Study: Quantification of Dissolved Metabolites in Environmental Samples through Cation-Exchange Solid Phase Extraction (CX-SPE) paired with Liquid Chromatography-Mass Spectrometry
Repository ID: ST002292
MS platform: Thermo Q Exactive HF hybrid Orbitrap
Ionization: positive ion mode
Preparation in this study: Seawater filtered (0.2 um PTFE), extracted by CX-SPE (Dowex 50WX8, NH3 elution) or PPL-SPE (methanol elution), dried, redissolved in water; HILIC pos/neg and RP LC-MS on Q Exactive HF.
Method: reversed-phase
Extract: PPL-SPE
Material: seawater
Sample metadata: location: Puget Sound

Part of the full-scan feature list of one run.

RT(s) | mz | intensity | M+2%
462 | 177.055 | 1.8e5 | -
462 | 228.062 | 1.6e5 | -
462 | 391.285 | 1.2e5 | -
462 | 253.041 | 7.9e4 | -
462 | 232.528 | 7.2e4 | -
463 | 160.031 | 3.6e5 | -
463 | 294.000 | 3.3e5 | -
463 | 197.067 | 3.2e5 | -
463 | 237.001 | 1.8e5 | -
463 | 267.100 | 1.8e5 | -
463 | 136.062 | 1.7e5 | -
463 | 552.152 | 1.1e5 | -
463 | 254.575 | 1.0e5 | -
463 | 427.173 | 8.8e4 | -
463 | 354.089 | 8.6e4 | -
463 | 353.128 | 8.3e4 | -
463 | 362.114 | 8.0e4 | -
463 | 314.090 | 8.0e4 | -
463 | 386.999 | 7.8e4 | -
463 | 184.540 | 6.4e4 | -
463 | 152.042 | 6.4e4 | -
463 | 511.125 | 4.2e5 | -
463 | 262.050 | 3.8e5 | -
463 | 352.129 | 3.5e5 | -
463 | 361.116 | 3.5e5 | -
463 | 276.086 | 3.4e5 | -
463 | 209.573 | 3.1e5 | -
463 | 294.603 | 3.1e5 | -
463 | 340.603 | 1.9e5 | -
463 | 102.092 | 1.9e5 | -
463 | 200.586 | 1.7e5 | -
463 | 233.063 | 1.5e5 | -
463 | 438.157 | 1.4e5 | -
463 | 315.096 | 1.3e5 | -
463 | 714.179 | 1.0e5 | 50
463 | 364.118 | 9.8e4 | -
463 | 159.560 | 9.7e4 | -
463 | 303.076 | 9.7e4 | -
463 | 201.044 | 9.4e4 | -
463 | 345.086 | 9.1e4 | -
463 | 449.154 | 8.7e4 | -
463 | 182.027 | 8.7e4 | -
463 | 324.033 | 7.9e4 | -
463 | 286.073 | 7.7e4 | -
463 | 542.123 | 3.1e5 | 46
463 | 447.143 | 2.6e5 | -
463 | 181.072 | 2.2e5 | -
463 | 180.573 | 1.8e5 | -
463 | 277.098 | 1.8e5 | -
463 | 210.572 | 1.6e5 | -
463 | 368.104 | 1.4e5 | -
463 | 200.045 | 1.4e5 | -
463 | 180.544 | 1.4e5 | -
463 | 195.050 | 1.3e5 | -
463 | 222.538 | 1.1e5 | -
463 | 501.096 | 1.1e5 | -
463 | 330.180 | 1.1e5 | -
463 | 197.048 | 1.0e5 | -
463 | 354.034 | 7.9e4 | -
463 | 252.046 | 6.8e4 | -
464 | 236.072 | 3.6e5 | -
464 | 262.582 | 3.1e5 | -
464 | 298.042 | 1.7e5 | -
464 | 199.054 | 1.6e5 | -
464 | 317.091 | 1.4e5 | -
464 | 382.044 | 1.2e5 | -
464 | 283.006 | 1.2e5 | -
464 | 147.035 | 1.1e5 | -
464 | 168.547 | 1.1e5 | -
464 | 296.038 | 9.8e4 | -
464 | 255.011 | 8.4e4 | -
464 | 175.535 | 8.2e4 | -
464 | 331.037 | 8.1e4 | -
464 | 450.083 | 7.9e4 | -
464 | 213.278 | 7.8e4 | -
464 | 202.043 | 7.6e4 | -
464 | 384.041 | 7.6e4 | -
464 | 214.907 | 7.4e4 | -
464 | 323.092 | 7.2e4 | -
464 | 246.059 | 6.9e4 | -
464 | 197.046 | 6.6e4 | -
464 | 259.148 | 2.8e5 | -
464 | 215.087 | 2.5e5 | -
464 | 188.561 | 2.3e5 | -
464 | 329.040 | 1.8e5 | -
464 | 197.565 | 8.3e4 | -
464 | 341.017 | 7.4e4 | -
464 | 397.086 | 6.9e4 | -
464 | 222.536 | 9.4e4 | -
464 | 295.227 | 9.2e4 | -
465 | 226.147 | 1.2e5 | -
465 | 178.991 | 6.6e4 | -
465 | 350.176 | 9.7e4 | -
465 | 348.275 | 1.4e5 | -
466 | 315.150 | 1.1e5 | -
467 | 278.011 | 1.3e5 | -
468 | 287.149 | 1.6e5 | -
468 | 268.064 | 1.2e5 | -
468 | 332.207 | 4.6e5 | -
469 | 171.138 | 6.6e4 | -
470 | 195.994 | 7.9e4 | -
471 | 244.206 | 6.8e4 | -
471 | 225.091 | 1.8e5 | -
472 | 325.228 | 8.5e4 | -
473 | 265.104 | 1.1e5 | -
473 | 300.218 | 2.9e5 | -
473 | 208.597 | 1.2e5 | -
474 | 272.186 | 3.7e5 | -
474 | 195.138 | 1.1e5 | -
474 | 277.141 | 6.8e4 | -
474 | 262.238 | 7.7e4 | -
474 | 364.191 | 1.0e5 | -
476 | 209.077 | 1.2e5 | -
476 | 174.995 | 7.2e4 | -
477 | 289.249 | 1.5e5 | -
477 | 266.173 | 1.5e5 | -
477 | 311.186 | 7.3e4 | -
477 | 179.087 | 7.0e4 | -
478 | 358.175 | 3.1e5 | -
478 | 236.086 | 1.3e5 | -
478 | 195.102 | 6.5e4 | -
478 | 111.021 | 3.4e5 | -
478 | 306.026 | 1.1e5 | -
478 | 269.148 | 1.1e5 | -
478 | 384.181 | 7.9e4 | -
478 | 225.112 | 1.2e5 | -
478 | 197.154 | 1.2e5 | -
478 | 331.133 | 1.2e5 | -
479 | 247.166 | 8.9e4 | -
479 | 250.217 | 7.9e4 | -
479 | 215.165 | 2.3e5 | -
479 | 224.100 | 6.5e4 | -
480 | 245.079 | 2.0e5 | -
480 | 232.191 | 8.1e4 | -
480 | 260.002 | 6.4e4 | -
480 | 190.050 | 1.4e5 | -
480 | 192.566 | 1.1e5 | -
481 | 150.027 | 1.2e5 | -
481 | 319.133 | 7.2e4 | -
481 | 268.155 | 1.1e5 | -
481 | 179.107 | 9.5e4 | -
481 | 423.046 | 7.4e4 | -
481 | 227.164 | 1.6e5 | -
481 | 421.049 | 1.5e5 | -
481 | 272.222 | 1.3e5 | -
481 | 209.154 | 1.1e5 | -
482 | 178.123 | 7.1e4 | -
483 | 111.021 | 3.4e5 | -
483 | 199.988 | 2.2e5 | -
483 | 252.244 | 1.3e5 | -
483 | 267.186 | 9.6e4 | -
484 | 186.222 | 6.4e4 | -
484 | 111.021 | 3.2e5 | -
484 | 191.107 | 6.8e4 | -
485 | 478.152 | 8.7e4 | -
485 | 124.041 | 1.3e5 | -
485 | 331.191 | 7.0e4 | -
485 | 199.988 | 2.3e5 | -
485 | 284.129 | 8.8e4 | -
486 | 159.149 | 1.4e5 | -
486 | 223.163 | 1.1e5 | -
486 | 221.151 | 1.7e5 | -
486 | 225.091 | 1.0e5 | -
486 | 335.202 | 8.1e4 | -
487 | 244.228 | 1.5e5 | -
487 | 216.196 | 1.1e5 | -
487 | 230.118 | 8.1e4 | -
488 | 336.160 | 6.6e4 | -
488 | 111.021 | 3.6e5 | -
489 | 315.150 | 9.9e4 | -
489 | 328.181 | 7.6e4 | -
491 | 94.546 | 1.1e5 | -
491 | 200.238 | 1.2e5 | -
492 | 181.090 | 1.5e5 | -
492 | 267.207 | 6.9e4 | -
493 | 111.021 | 3.3e5 | -
493 | 167.999 | 9.4e4 | -
494 | 123.551 | 6.6e4 | -
495 | 156.984 | 4.5e5 | -
495 | 323.147 | 6.6e4 | -
496 | 318.192 | 1.2e5 | -
496 | 448.249 | 8.9e4 | -
497 | 167.549 | 1.6e5 | -
497 | 319.133 | 2.9e5 | -
497 | 277.180 | 6.4e4 | -
498 | 94.546 | 9.9e4 | -
498 | 371.234 | 9.2e4 | -
498 | 421.049 | 7.7e4 | -
499 | 102.092 | 1.8e5 | -
499 | 209.077 | 1.5e5 | -
499 | 341.244 | 7.6e4 | -
500 | 460.195 | 1.0e5 | -
500 | 111.021 | 3.2e5 | -
500 | 257.169 | 1.0e5 | -
501 | 95.050 | 4.6e5 | -
501 | 318.192 | 9.5e4 | -
502 | 275.165 | 1.9e5 | -
502 | 184.003 | 1.5e5 | -
502 | 412.068 | 8.3e4 | -
502 | 350.176 | 6.8e4 | -
502 | 111.537 | 9.4e4 | -
502 | 102.042 | 7.4e4 | -
503 | 392.135 | 2.6e5 | -
503 | 420.166 | 1.3e5 | -
503 | 397.090 | 7.4e4 | -
504 | 237.091 | 7.2e4 | -
504 | 111.021 | 3.2e5 | -
504 | 278.248 | 1.2e5 | -
505 | 175.148 | 7.4e4 | -
506 | 193.159 | 1.1e5 | -
506 | 528.131 | 7.2e4 | -
506 | 229.200 | 3.2e5 | -
506 | 194.118 | 1.8e5 | -
506 | 442.202 | 7.0e4 | -
506 | 273.254 | 3.4e5 | -
506 | 211.170 | 1.2e5 | -
506 | 109.102 | 6.8e4 | -
507 | 250.178 | 3.2e5 | -
507 | 102.092 | 1.7e5 | -
507 | 252.244 | 1.2e5 | -
507 | 209.077 | 1.2e5 | -
507 | 354.171 | 7.1e4 | -
508 | 95.050 | 4.6e5 | -
508 | 111.021 | 3.3e5 | -
508 | 470.233 | 7.5e4 | -
509 | 319.133 | 1.1e5 | -
509 | 102.092 | 1.7e5 | -
509 | 212.201 | 8.9e4 | -
511 | 331.133 | 9.4e4 | -
513 | 111.021 | 3.3e5 | -
513 | 201.560 | 7.4e4 | -
514 | 216.097 | 1.6e5 | -
514 | 293.175 | 8.1e4 | -
514 | 328.212 | 1.8e5 | -
515 | 328.165 | 2.3e5 | -
515 | 356.244 | 9.5e4 | -
515 | 95.050 | 4.5e5 | -
515 | 311.186 | 4.3e5 | -
515 | 295.227 | 1.9e5 | -
515 | 376.270 | 1.8e5 | -
515 | 277.217 | 1.0e5 | -
516 | 188.564 | 4.0e5 | -
516 | 284.041 | 3.0e5 | -
517 | 271.003 | 1.4e5 | -
518 | 233.108 | 8.1e4 | -
518 | 95.050 | 4.4e5 | -
518 | 335.128 | 8.2e4 | -
519 | 455.096 | 7.8e4 | -
519 | 450.140 | 2.7e5 | -
519 | 478.172 | 1.3e5 | -
519 | 156.991 | 1.3e5 | -
520 | 188.564 | 4.0e5 | -
520 | 266.885 | 6.5e4 | -
521 | 226.123 | 4.6e5 | -
521 | 183.081 | 8.9e4 | -
522 | 199.988 | 1.9e5 | -
522 | 277.180 | 7.1e4 | -
522 | 183.081 | 1.1e5 | -
522 | 237.091 | 1.5e5 | -
522 | 255.102 | 7.3e4 | -
523 | 343.296 | 1.5e5 | -
525 | 209.077 | 1.2e5 | -
525 | 355.246 | 1.0e5 | -
525 | 206.623 | 7.4e4 | -
525 | 227.136 | 3.7e5 | -
525 | 297.243 | 2.9e5 | -
525 | 315.254 | 1.2e5 | -
525 | 279.232 | 2.4e5 | -
525 | 178.568 | 8.2e4 | -
526 | 149.060 | 1.1e5 | -
526 | 167.070 | 4.5e5 | -
526 | 102.092 | 1.9e5 | -
526 | 335.128 | 1.0e5 | -
527 | 334.911 | 6.6e4 | -
527 | 209.077 | 1.3e5 | -
528 | 199.988 | 1.9e5 | -
528 | 102.092 | 1.7e5 | -
528 | 353.215 | 8.8e4 | -
529 | 213.091 | 1.1e5 | -
529 | 126.006 | 6.7e4 | -
530 | 94.546 | 1.2e5 | -
530 | 399.211 | 1.1e5 | -
530 | 158.981 | 1.5e5 | -
531 | 331.191 | 1.1e5 | -
531 | 102.028 | 7.5e4 | -
531 | 230.248 | 1.1e5 | -
532 | 102.092 | 1.7e5 | -
532 | 209.077 | 1.6e5 | -
532 | 188.564 | 4.7e5 | -
532 | 166.065 | 1.3e5 | -
533 | 442.202 | 6.6e4 | -
534 | 209.077 | 1.3e5 | -
535 | 308.259 | 1.3e5 | -
535 | 339.153 | 1.6e5 | -
535 | 124.041 | 1.3e5 | -
535 | 165.068 | 1.2e5 | -
536 | 111.021 | 3.3e5 | -
537 | 135.097 | 1.7e5 | -
537 | 314.186 | 4.4e5 | -
537 | 192.096 | 1.4e5 | -
537 | 362.124 | 9.5e4 | -
537 | 359.244 | 9.0e4 | -
538 | 242.285 | 9.4e4 | -
539 | 307.097 | 1.0e5 | -
539 | 498.120 | 8.3e4 | -
539 | 207.607 | 7.7e4 | -
539 | 433.184 | 7.7e4 | -
539 | 474.211 | 3.3e5 | -
539 | 207.175 | 1.1e5 | -
539 | 226.217 | 2.8e5 | -
539 | 319.133 | 2.1e5 | -
540 | 187.094 | 7.0e4 | -
541 | 94.546 | 1.0e5 | -
542 | 102.092 | 1.8e5 | -
542 | 199.988 | 1.8e5 | -
542 | 437.044 | 7.3e4 | -
542 | 348.160 | 6.6e4 | -
543 | 157.029 | 1.6e5 | -
544 | 227.201 | 6.6e4 | -
545 | 208.615 | 7.5e4 | -
545 | 255.196 | 6.9e4 | -
545 | 124.041 | 1.2e5 | -
546 | 209.190 | 1.4e5 | -
546 | 199.988 | 1.7e5 | -
547 | 376.260 | 2.0e5 | -
547 | 254.212 | 7.9e4 | -
547 | 393.287 | 2.7e5 | -
547 | 421.318 | 1.5e5 | -
547 | 272.222 | 1.3e5 | -
548 | 209.077 | 1.1e5 | -
548 | 173.030 | 3.9e5 | -
548 | 440.063 | 6.8e4 | -
548 | 227.064 | 1.0e5 | -
548 | 272.259 | 7.7e4 | -
549 | 95.050 | 3.7e5 | -
549 | 102.027 | 7.8e4 | -
549 | 460.213 | 1.2e5 | -
549 | 199.988 | 1.7e5 | -
550 | 339.153 | 3.8e5 | -
550 | 234.186 | 8.2e4 | -
550 | 287.165 | 6.8e4 | -
551 | 318.301 | 7.2e4 | -
552 | 440.171 | 1.8e5 | -
552 | 431.192 | 1.4e5 | -
552 | 334.234 | 9.3e4 | -
552 | 448.219 | 2.9e5 | -
552 | 331.133 | 2.4e5 | -
552 | 295.191 | 1.8e5 | -
552 | 94.546 | 1.2e5 | -
552 | 289.176 | 1.0e5 | -
552 | 453.174 | 7.9e4 | -
552 | 476.250 | 1.4e5 | -
552 | 291.157 | 1.2e5 | -
552 | 195.138 | 1.0e5 | -
556 | 111.021 | 3.5e5 | -
556 | 253.123 | 1.2e5 | -
557 | 182.033 | 7.7e4 | -
558 | 460.195 | 1.3e5 | -
559 | 102.092 | 1.6e5 | -
560 | 168.010 | 8.3e4 | -
561 | 272.259 | 4.2e5 | -
561 | 209.077 | 1.4e5 | -
562 | 304.191 | 1.7e5 | -
562 | 263.546 | 1.1e5 | -
562 | 262.547 | 1.3e5 | -
562 | 498.177 | 1.2e5 | -
563 | 298.181 | 1.0e5 | -
563 | 188.564 | 3.7e5 | -
563 | 275.105 | 1.2e5 | -
563 | 418.238 | 6.6e4 | -
564 | 188.564 | 3.3e5 | -
565 | 348.217 | 2.9e5 | -
565 | 170.097 | 1.9e5 | -
565 | 102.092 | 1.7e5 | -
566 | 288.254 | 2.6e5 | -
566 | 257.169 | 1.5e5 | -
566 | 188.564 | 3.6e5 | -
566 | 278.248 | 2.3e5 | -
567 | 94.546 | 1.3e5 | -
567 | 301.180 | 2.1e5 | -
568 | 392.244 | 2.8e5 | -
568 | 472.213 | 1.3e5 | -
568 | 188.564 | 4.0e5 | -
568 | 437.175 | 1.3e5 | -
568 | 447.200 | 9.5e4 | -
568 | 167.549 | 1.4e5 | -
569 | 488.226 | 3.6e5 | -
569 | 91.030 | 9.8e4 | -
570 | 436.270 | 1.2e5 | -
570 | 410.052 | 1.3e5 | -
570 | 209.077 | 1.2e5 | -
570 | 410.160 | 1.1e5 | -
571 | 95.050 | 3.7e5 | -
571 | 265.180 | 1.1e5 | -
571 | 199.988 | 1.5e5 | -
571 | 480.296 | 7.3e4 | -
573 | 524.323 | 7.0e4 | -
573 | 431.205 | 1.0e5 | -
573 | 315.196 | 1.6e5 | -
573 | 214.253 | 9.9e4 | -
